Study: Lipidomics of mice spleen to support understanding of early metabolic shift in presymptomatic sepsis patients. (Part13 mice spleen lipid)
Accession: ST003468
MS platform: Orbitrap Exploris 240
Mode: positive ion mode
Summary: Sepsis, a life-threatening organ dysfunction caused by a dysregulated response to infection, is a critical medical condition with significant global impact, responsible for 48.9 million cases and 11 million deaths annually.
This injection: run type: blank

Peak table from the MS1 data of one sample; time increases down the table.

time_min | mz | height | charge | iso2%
15.93 | 584.438 | 6.4e4 | - | -
15.93 | 628.464 | 6.2e4 | - | -
15.93 | 529.332 | 6.1e4 | - | -
15.93 | 535.837 | 6.1e4 | - | -
15.93 | 510.400 | 6.0e4 | - | -
15.93 | 498.451 | 5.1e4 | - | -
15.93 | 228.232 | 4.8e4 | - | -
15.94 | 662.832 | 1.2e5 | - | -
15.94 | 784.721 | 1.2e5 | - | -
15.94 | 730.533 | 1.1e5 | - | -
15.94 | 624.138 | 8.5e4 | - | -
15.94 | 818.723 | 7.9e4 | - | -
15.94 | 834.615 | 7.8e4 | - | -
15.94 | 760.057 | 7.6e4 | - | -
15.94 | 672.491 | 7.2e4 | - | -
15.94 | 1042.770 | 7.1e4 | 2 | -
15.94 | 736.500 | 6.3e4 | - | -
15.94 | 499.816 | 6.3e4 | - | -
15.94 | 1013.748 | 5.9e4 | - | -
15.94 | 492.405 | 5.6e4 | - | -
15.94 | 639.659 | 5.4e4 | - | -
15.95 | 732.547 | 1.1e5 | - | -
15.95 | 985.231 | 8.7e4 | 2 | -
15.95 | 637.468 | 7.6e4 | - | -
15.95 | 430.914 | 6.8e4 | - | -
15.95 | 652.411 | 6.0e4 | - | -
15.95 | 442.337 | 5.0e4 | - | -
15.96 | 962.912 | 1.0e5 | 1 | -
15.96 | 771.709 | 9.7e4 | - | -
15.96 | 371.163 | 6.9e4 | - | -
15.96 | 287.200 | 5.6e4 | - | -
15.96 | 291.253 | 5.4e4 | - | -
15.97 | 731.536 | 1.3e5 | - | -
15.97 | 774.565 | 1.2e5 | - | -
15.97 | 789.577 | 9.4e4 | - | -
15.97 | 856.305 | 8.1e4 | 3 | -
15.97 | 749.548 | 8.1e4 | - | -
15.97 | 757.651 | 8.0e4 | - | -
15.97 | 775.689 | 7.5e4 | - | -
15.97 | 402.358 | 7.1e4 | - | -
15.97 | 450.415 | 6.9e4 | - | -
15.97 | 236.168 | 6.4e4 | - | -
15.97 | 813.594 | 5.8e4 | - | -
15.97 | 593.442 | 5.5e4 | - | -
15.98 | 803.588 | 1.2e5 | - | -
15.98 | 716.521 | 9.8e4 | - | -
15.98 | 346.009 | 8.1e4 | - | -
15.98 | 535.335 | 6.9e4 | - | -
15.98 | 731.659 | 5.5e4 | - | -
15.98 | 559.425 | 4.7e4 | - | -
15.99 | 806.722 | 1.2e5 | - | -
15.99 | 910.663 | 8.9e4 | - | -
15.99 | 557.445 | 6.2e4 | - | -
15.99 | 391.342 | 5.8e4 | - | -
15.99 | 413.266 | 5.5e4 | - | -
15.99 | 372.184 | 5.1e4 | - | -
15.99 | 719.538 | 4.7e4 | - | -
16.01 | 940.818 | 1.4e5 | 1 | -
16.01 | 760.546 | 8.5e4 | - | -
16.01 | 305.912 | 8.3e4 | - | -
16.01 | 791.590 | 8.1e4 | - | -
16.01 | 953.581 | 5.5e4 | - | -
16.01 | 1101.312 | 4.9e4 | - | -
16.02 | 926.801 | 1.2e5 | - | -
16.02 | 705.519 | 1.0e5 | - | -
16.02 | 549.416 | 9.1e4 | - | -
16.02 | 956.210 | 9.0e4 | - | -
16.02 | 814.600 | 7.8e4 | - | -
16.02 | 836.623 | 7.5e4 | - | -
16.02 | 837.291 | 6.5e4 | - | -
16.02 | 1130.334 | 6.5e4 | - | -
16.02 | 551.345 | 6.1e4 | - | -
16.02 | 797.581 | 6.1e4 | - | -
16.02 | 573.359 | 5.7e4 | - | -
16.02 | 298.347 | 5.3e4 | - | -
16.03 | 701.860 | 9.2e4 | - | -
16.03 | 777.575 | 8.0e4 | - | -
16.03 | 659.481 | 7.9e4 | - | -
16.03 | 210.110 | 7.7e4 | - | -
16.03 | 587.868 | 7.4e4 | - | -
16.03 | 653.407 | 5.9e4 | - | -
16.03 | 568.348 | 5.8e4 | - | -
16.03 | 731.038 | 5.1e4 | - | -
16.03 | 978.762 | 5.0e4 | - | -
16.03 | 601.472 | 4.8e4 | - | -
16.04 | 897.666 | 1.0e5 | - | -
16.04 | 765.574 | 1.0e5 | - | -
16.04 | 1216.388 | 6.8e4 | - | -
16.04 | 758.222 | 6.4e4 | - | -
16.04 | 1035.681 | 5.6e4 | - | -
16.05 | 731.536 | 1.2e5 | - | -
16.05 | 1217.390 | 9.5e4 | 1 | -
16.05 | 604.456 | 6.4e4 | - | -
16.05 | 741.542 | 6.4e4 | - | -
16.05 | 722.738 | 6.4e4 | - | -
16.05 | 529.414 | 6.0e4 | - | -
16.05 | 534.283 | 5.8e4 | - | -
16.06 | 1406.434 | 2.2e5 | - | -
16.06 | 1391.399 | 1.3e5 | - | -
16.06 | 779.576 | 1.0e5 | - | -
16.06 | 739.887 | 8.2e4 | - | -
16.06 | 832.740 | 6.4e4 | - | -
16.06 | 895.000 | 5.5e4 | 3 | -
16.07 | 847.619 | 7.0e4 | - | -
16.07 | 1042.769 | 6.2e4 | - | -
16.07 | 788.579 | 5.6e4 | - | -
16.07 | 927.689 | 5.6e4 | - | -
16.07 | 766.766 | 5.4e4 | - | -
16.07 | 257.197 | 4.8e4 | - | -
16.08 | 789.638 | 1.2e5 | 1 | -
16.08 | 774.667 | 8.7e4 | - | -
16.08 | 914.679 | 6.0e4 | - | -
16.08 | 855.971 | 5.6e4 | - | -
16.09 | 824.770 | 2.2e5 | 1 | -
16.09 | 773.657 | 1.1e5 | - | -
16.09 | 728.535 | 5.9e4 | - | -
16.09 | 797.741 | 5.4e4 | - | -
16.09 | 516.374 | 5.0e4 | - | -
16.09 | 418.879 | 4.9e4 | - | -
16.10 | 920.912 | 1.0e5 | 1 | -
16.10 | 784.575 | 6.2e4 | - | -
16.10 | 464.431 | 4.6e4 | - | -
16.12 | 850.784 | 9.3e4 | 1 | -
16.12 | 838.614 | 5.4e4 | - | -
16.12 | 682.485 | 4.7e4 | - | -
16.13 | 794.723 | 1.8e5 | 1 | -
16.13 | 894.809 | 1.0e5 | 1 | -
16.13 | 799.678 | 9.7e4 | 1 | -
16.13 | 950.874 | 6.6e4 | 1 | -
16.13 | 1041.635 | 4.9e4 | - | -
16.13 | 956.708 | 4.7e4 | - | -
16.14 | 847.822 | 7.2e4 | - | -
16.14 | 811.758 | 6.1e4 | - | -
16.14 | 983.714 | 5.9e4 | - | -
16.14 | 593.442 | 4.7e4 | - | -
16.15 | 1064.801 | 7.8e4 | - | -
16.15 | 1063.796 | 5.6e4 | - | -
16.16 | 876.801 | 9.4e4 | 1 | -
16.16 | 851.710 | 6.3e4 | - | -
16.16 | 985.729 | 6.1e4 | - | -
16.16 | 723.582 | 5.9e4 | - | -
16.17 | 820.738 | 1.8e5 | 1 | 28
16.17 | 874.869 | 5.6e4 | - | -
16.17 | 298.347 | 5.1e4 | - | -
16.17 | 876.637 | 5.0e4 | - | -
16.17 | 862.786 | 4.9e4 | - | -
16.17 | 584.358 | 4.8e4 | - | -
16.17 | 549.918 | 4.7e4 | - | -
16.17 | 420.885 | 4.6e4 | - | -
16.18 | 872.770 | 1.9e5 | 1 | 30
16.18 | 877.725 | 1.1e5 | 1 | -
16.18 | 893.701 | 8.3e4 | - | -
16.18 | 624.237 | 6.1e4 | - | -
16.18 | 841.669 | 5.9e4 | - | -
16.18 | 746.561 | 5.8e4 | - | -
16.18 | 623.804 | 5.3e4 | - | -
16.18 | 760.226 | 5.1e4 | - | -
16.18 | 617.385 | 5.1e4 | - | -
16.19 | 846.755 | 1.5e5 | 1 | -
16.19 | 825.695 | 1.2e5 | - | -
16.19 | 928.831 | 1.0e5 | 1 | -
16.19 | 919.717 | 9.1e4 | 1 | -
16.19 | 759.674 | 6.0e4 | - | -
16.19 | 914.812 | 5.4e4 | - | -
16.19 | 902.815 | 5.2e4 | - | -
16.19 | 578.437 | 5.0e4 | - | -
16.19 | 425.364 | 4.8e4 | - | -
16.20 | 312.363 | 8.0e4 | - | -
16.20 | 940.829 | 6.2e4 | - | -
16.20 | 1024.621 | 5.7e4 | - | -
16.21 | 903.740 | 1.4e5 | - | -
16.21 | 1292.406 | 7.1e4 | - | -
16.21 | 294.939 | 7.0e4 | - | -
16.21 | 833.607 | 5.5e4 | 1 | -
16.23 | 803.652 | 1.2e5 | 1 | -
16.23 | 760.550 | 7.6e4 | - | -
16.23 | 780.781 | 7.0e4 | - | -
16.23 | 277.910 | 6.5e4 | - | -
16.24 | 787.678 | 1.9e5 | 1 | -
16.24 | 1466.418 | 1.5e5 | 1 | -
16.24 | 1480.454 | 1.4e5 | 1 | -
16.24 | 736.754 | 8.8e4 | 1 | -
16.24 | 1465.418 | 7.8e4 | - | -
16.24 | 836.623 | 7.7e4 | - | -
16.24 | 242.925 | 6.3e4 | - | -
16.24 | 220.039 | 5.1e4 | - | -
16.24 | 663.166 | 5.0e4 | - | -
16.24 | 993.742 | 4.7e4 | - | -
16.25 | 839.789 | 1.3e5 | - | -
16.25 | 868.646 | 9.9e4 | 1 | -
16.25 | 811.757 | 6.9e4 | - | -
16.25 | 801.587 | 5.8e4 | - | -
16.25 | 573.359 | 5.4e4 | - | -
16.25 | 856.971 | 5.4e4 | - | -
16.25 | 372.244 | 5.3e4 | - | -
16.25 | 673.493 | 4.9e4 | - | -
16.26 | 1020.698 | 6.5e4 | - | -
16.26 | 796.582 | 6.3e4 | - | -
16.26 | 898.667 | 5.9e4 | - | -
16.26 | 571.429 | 5.4e4 | - | -
16.27 | 808.739 | 1.5e5 | 1 | -
16.27 | 1100.813 | 7.9e4 | 2 | -
16.27 | 789.576 | 7.5e4 | - | -
16.27 | 806.591 | 6.3e4 | - | -
16.27 | 631.393 | 6.2e4 | - | -
16.27 | 749.547 | 5.9e4 | - | -
16.27 | 802.763 | 5.4e4 | - | -
16.27 | 656.495 | 5.3e4 | - | -
16.27 | 464.431 | 5.2e4 | - | -
16.28 | 980.595 | 8.0e4 | - | -
16.28 | 804.087 | 6.3e4 | - | -
16.28 | 674.504 | 5.7e4 | - | -
16.28 | 1090.740 | 4.7e4 | - | -
16.29 | 813.695 | 8.8e4 | 1 | -
16.29 | 864.800 | 8.5e4 | 1 | -
16.29 | 991.735 | 6.0e4 | - | -
16.29 | 521.829 | 4.9e4 | - | -
16.29 | 480.426 | 4.8e4 | - | -
16.30 | 436.261 | 5.0e4 | - | -
16.30 | 661.495 | 4.7e4 | - | -
16.31 | 931.757 | 1.8e5 | 1 | -
16.31 | 947.732 | 1.2e5 | 1 | -
16.31 | 983.867 | 1.2e5 | - | -
16.31 | 839.710 | 6.6e4 | - | -
16.31 | 832.606 | 6.2e4 | - | -
16.31 | 928.808 | 5.8e4 | - | -
16.32 | 869.147 | 1.1e5 | - | -
16.34 | 406.121 | 9.0e4 | - | -
16.34 | 1043.771 | 6.1e4 | - | -
16.35 | 499.314 | 1.4e5 | - | -
16.35 | 272.944 | 1.3e5 | - | -
16.35 | 682.180 | 1.1e5 | - | -
16.36 | 767.565 | 1.6e5 | - | -
16.36 | 660.489 | 1.6e5 | - | -
16.36 | 513.321 | 1.0e5 | - | -
16.37 | 723.535 | 2.2e5 | - | -
16.37 | 818.595 | 2.2e5 | - | -
16.37 | 459.361 | 2.1e5 | - | -
16.37 | 964.711 | 2.0e5 | - | -
16.37 | 839.624 | 1.7e5 | 2 | -
16.37 | 656.401 | 1.7e5 | - | -
16.37 | 408.368 | 1.6e5 | - | -
16.37 | 396.332 | 1.5e5 | - | -
16.37 | 778.916 | 1.5e5 | - | -
16.37 | 717.440 | 1.3e5 | - | -
16.37 | 602.448 | 1.3e5 | - | -
16.37 | 604.789 | 1.3e5 | - | -
16.37 | 527.435 | 1.3e5 | - | -
16.37 | 273.167 | 9.8e4 | - | -
16.37 | 624.138 | 9.0e4 | - | -
16.38 | 710.394 | 2.0e5 | - | -
16.38 | 521.328 | 1.9e5 | - | -
16.38 | 779.578 | 1.8e5 | - | -
16.38 | 695.019 | 1.6e5 | 2 | -
16.38 | 570.547 | 1.6e5 | - | -
16.38 | 284.331 | 1.6e5 | - | -
16.38 | 214.090 | 1.4e5 | - | -
16.38 | 849.519 | 1.4e5 | - | -
16.38 | 426.343 | 1.3e5 | - | -
16.38 | 758.665 | 1.3e5 | - | -
16.38 | 609.381 | 1.2e5 | - | -
16.38 | 469.392 | 1.1e5 | - | -
16.38 | 636.980 | 1.1e5 | - | -
16.38 | 615.455 | 1.1e5 | - | -
16.39 | 540.447 | 2.2e5 | - | -
16.39 | 781.581 | 2.2e5 | - | -
16.39 | 703.509 | 2.2e5 | - | -
16.39 | 464.373 | 1.8e5 | - | -
16.39 | 644.495 | 1.7e5 | - | -
16.39 | 732.445 | 1.7e5 | - | -
16.39 | 584.473 | 1.6e5 | - | -
16.39 | 587.366 | 1.6e5 | - | -
16.39 | 701.598 | 1.4e5 | - | -
16.39 | 665.460 | 1.4e5 | - | -
16.39 | 700.427 | 1.3e5 | - | -
16.39 | 926.686 | 1.3e5 | - | -
16.39 | 543.340 | 1.3e5 | 2 | -
16.39 | 565.566 | 1.2e5 | - | -
16.39 | 744.653 | 1.2e5 | - | -
16.39 | 690.500 | 1.1e5 | - | -
16.39 | 673.415 | 1.0e5 | - | -
16.39 | 335.279 | 9.9e4 | - | -
16.39 | 251.047 | 8.3e4 | - | -
16.40 | 1499.411 | 2.2e5 | - | -
16.40 | 919.731 | 1.8e5 | - | -
16.40 | 558.422 | 1.7e5 | - | -
16.40 | 744.453 | 1.6e5 | - | -
16.40 | 952.577 | 1.5e5 | - | -
16.40 | 390.401 | 1.4e5 | - | -
16.40 | 825.772 | 1.4e5 | - | -
16.40 | 936.570 | 1.4e5 | - | -
16.40 | 658.511 | 1.4e5 | - | -
16.40 | 424.897 | 1.2e5 | - | -
16.40 | 565.355 | 1.1e5 | - | -
16.41 | 356.909 | 1.1e5 | - | -
16.42 | 782.084 | 1.3e5 | - | -
16.42 | 1062.782 | 6.4e4 | - | -
16.42 | 683.602 | 6.3e4 | - | -
16.43 | 878.816 | 1.7e5 | - | -
16.43 | 681.845 | 1.1e5 | - | -
16.43 | 272.944 | 9.6e4 | - | -
16.43 | 843.683 | 7.9e4 | - | -
16.43 | 791.588 | 7.7e4 | - | -
16.43 | 1042.769 | 7.2e4 | - | -
16.43 | 934.030 | 6.3e4 | - | -
16.43 | 1072.294 | 6.2e4 | - | -
16.43 | 834.616 | 5.2e4 | - | -
16.44 | 827.710 | 1.6e5 | - | -
16.44 | 701.408 | 7.0e4 | - | -
16.44 | 864.799 | 6.3e4 | - | -
16.44 | 584.438 | 4.9e4 | - | -
16.46 | 905.757 | 2.0e5 | 1 | 26
16.46 | 904.832 | 1.8e5 | 1 | -
16.46 | 895.715 | 1.8e5 | 1 | -
16.46 | 921.732 | 1.5e5 | 1 | -
16.46 | 869.700 | 1.2e5 | 1 | -
16.46 | 916.831 | 1.1e5 | 1 | -
16.46 | 724.538 | 9.7e4 | - | -
16.47 | 956.864 | 2.0e5 | 1 | -
16.47 | 943.850 | 5.7e4 | - | -
16.47 | 891.820 | 5.7e4 | - | -
16.48 | 820.603 | 8.4e4 | - | -
16.48 | 894.662 | 6.1e4 | - | -
16.49 | 996.604 | 7.1e4 | - | -
16.50 | 1071.791 | 5.9e4 | - | -
16.51 | 808.594 | 7.2e4 | - | -
16.51 | 420.885 | 4.7e4 | - | -
16.52 | 818.595 | 8.6e4 | - | -
16.52 | 604.455 | 6.1e4 | - | -
16.52 | 817.277 | 5.6e4 | - | -
16.52 | 674.504 | 5.0e4 | - | -
16.53 | 831.684 | 1.6e5 | 1 | -
16.53 | 764.785 | 9.6e4 | - | -
16.53 | 568.348 | 6.1e4 | - | -
16.53 | 707.587 | 5.0e4 | - | -
16.53 | 850.624 | 4.7e4 | - | -
16.54 | 559.425 | 5.2e4 | - | -
16.56 | 830.609 | 6.0e4 | - | -
16.57 | 841.726 | 9.8e4 | - | -
16.57 | 832.606 | 8.3e4 | - | -
16.57 | 953.708 | 5.4e4 | - | -
16.58 | 1043.770 | 6.3e4 | - | -
16.58 | 864.635 | 5.4e4 | - | -
16.58 | 704.779 | 5.1e4 | - | -
16.58 | 700.520 | 5.1e4 | - | -
16.58 | 918.847 | 5.0e4 | - | -
16.59 | 1013.749 | 9.6e4 | - | -
16.59 | 710.519 | 6.7e4 | - | -
16.59 | 905.660 | 5.3e4 | - | -
16.59 | 857.700 | 5.2e4 | - | -
16.59 | 867.742 | 5.0e4 | - | -
16.59 | 624.138 | 4.8e4 | - | -
16.59 | 607.959 | 4.8e4 | - | -
16.60 | 954.833 | 1.4e5 | 1 | -
16.60 | 959.789 | 9.0e4 | 1 | -
16.60 | 862.785 | 8.6e4 | 1 | -
16.60 | 779.576 | 7.2e4 | - | -
16.60 | 661.495 | 5.1e4 | - | -
16.61 | 1010.897 | 9.6e4 | 1 | -
16.61 | 914.347 | 6.2e4 | - | -
16.61 | 975.763 | 6.1e4 | 1 | -
16.61 | 609.882 | 5.6e4 | - | -
16.61 | 1068.647 | 4.8e4 | - | -
16.62 | 933.694 | 6.6e4 | - | -
16.62 | 835.617 | 4.8e4 | - | -
16.63 | 642.479 | 6.3e4 | - | -
16.63 | 691.506 | 5.2e4 | - | -
16.63 | 1041.634 | 5.2e4 | - | -
16.64 | 856.305 | 7.0e4 | - | -
16.64 | 734.528 | 5.3e4 | - | -
16.64 | 726.532 | 5.3e4 | - | -
16.64 | 766.565 | 5.0e4 | - | -
16.64 | 796.582 | 4.9e4 | - | -
16.65 | 861.630 | 7.7e4 | - | -
16.65 | 780.573 | 6.9e4 | - | -
16.65 | 789.080 | 5.8e4 | - | -
16.67 | 217.105 | 1.6e5 | - | -
16.67 | 927.688 | 6.6e4 | - | -
16.67 | 474.380 | 6.0e4 | - | -
16.67 | 972.720 | 5.3e4 | - | -
16.67 | 436.261 | 5.3e4 | - | -
16.67 | 672.526 | 5.3e4 | - | -
16.67 | 573.441 | 4.8e4 | - | -
16.68 | 779.249 | 1.3e5 | - | -
16.68 | 909.555 | 5.6e4 | - | -
16.68 | 801.587 | 5.6e4 | - | -
16.68 | 529.332 | 5.2e4 | - | -
16.68 | 601.472 | 4.6e4 | - | -
16.69 | 760.058 | 1.0e5 | - | -
16.69 | 743.545 | 7.8e4 | - | -
16.69 | 751.558 | 7.5e4 | - | -
16.69 | 803.590 | 6.5e4 | - | -
16.70 | 499.314 | 9.9e4 | - | -
16.70 | 897.666 | 9.4e4 | - | -
16.70 | 895.000 | 8.3e4 | - | -
16.70 | 604.790 | 6.3e4 | - | -
16.70 | 551.345 | 6.3e4 | - | -
16.70 | 741.547 | 6.2e4 | - | -
16.70 | 220.039 | 6.1e4 | - | -
16.70 | 226.180 | 4.6e4 | - | -
